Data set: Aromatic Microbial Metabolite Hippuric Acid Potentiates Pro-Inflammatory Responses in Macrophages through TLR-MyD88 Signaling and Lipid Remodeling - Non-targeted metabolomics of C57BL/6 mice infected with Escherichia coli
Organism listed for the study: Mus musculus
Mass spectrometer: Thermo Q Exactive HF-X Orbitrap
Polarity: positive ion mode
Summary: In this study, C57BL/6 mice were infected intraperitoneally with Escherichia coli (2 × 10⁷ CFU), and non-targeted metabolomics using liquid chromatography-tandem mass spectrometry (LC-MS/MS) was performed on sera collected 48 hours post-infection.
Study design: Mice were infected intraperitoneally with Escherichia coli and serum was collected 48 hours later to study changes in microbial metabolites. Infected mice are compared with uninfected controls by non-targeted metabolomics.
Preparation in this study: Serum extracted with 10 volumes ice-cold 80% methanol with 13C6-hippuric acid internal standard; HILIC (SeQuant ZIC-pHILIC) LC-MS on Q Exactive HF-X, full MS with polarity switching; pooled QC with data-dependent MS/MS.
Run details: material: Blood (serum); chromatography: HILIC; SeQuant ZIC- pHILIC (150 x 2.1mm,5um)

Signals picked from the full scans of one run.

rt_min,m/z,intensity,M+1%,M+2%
9.22,312.987,1.1e5,-,-
9.22,106.065,1.1e5,-,-
9.24,172.134,2.4e6,-,-
9.24,198.186,1.8e5,-,-
9.24,112.121,1.2e5,-,-
9.24,212.080,1.1e5,-,-
9.24,157.098,1.1e5,-,-
9.26,95.061,5.9e5,-,-
9.26,84.045,1.1e5,-,-
9.26,113.035,1.0e5,-,-
9.28,130.159,3.0e6,-,-
9.28,390.965,1.7e5,-,-
9.28,373.951,1.3e5,-,-
9.30,217.108,4.7e6,-,-
9.30,220.963,1.3e5,-,-
9.30,244.134,1.1e5,-,-
9.30,214.127,1.1e5,-,-
9.30,263.082,1.0e5,-,-
9.31,212.090,7.0e5,-,-
9.31,308.092,1.7e5,-,-
9.31,204.931,1.6e5,-,-
9.33,59.061,4.3e6,-,-
9.33,74.097,1.5e6,-,-
9.33,160.967,5.3e5,-,-
9.33,260.926,2.3e5,-,-
9.33,182.949,2.0e5,-,-
9.33,342.918,1.7e5,-,-
9.33,117.103,1.2e5,-,-
9.35,141.114,3.2e6,-,-
9.35,110.057,1.3e6,-,-
9.35,126.953,2.7e5,-,-
9.35,238.945,2.1e5,-,-
9.35,364.900,1.4e5,-,-
9.35,86.097,1.2e5,-,-
9.37,162.113,4.1e5,-,-
9.39,195.123,2.4e6,-,-
9.39,79.043,2.3e6,-,-
9.39,212.100,6.9e5,-,-
9.39,126.067,1.1e5,-,-
9.39,133.061,1.1e5,-,-
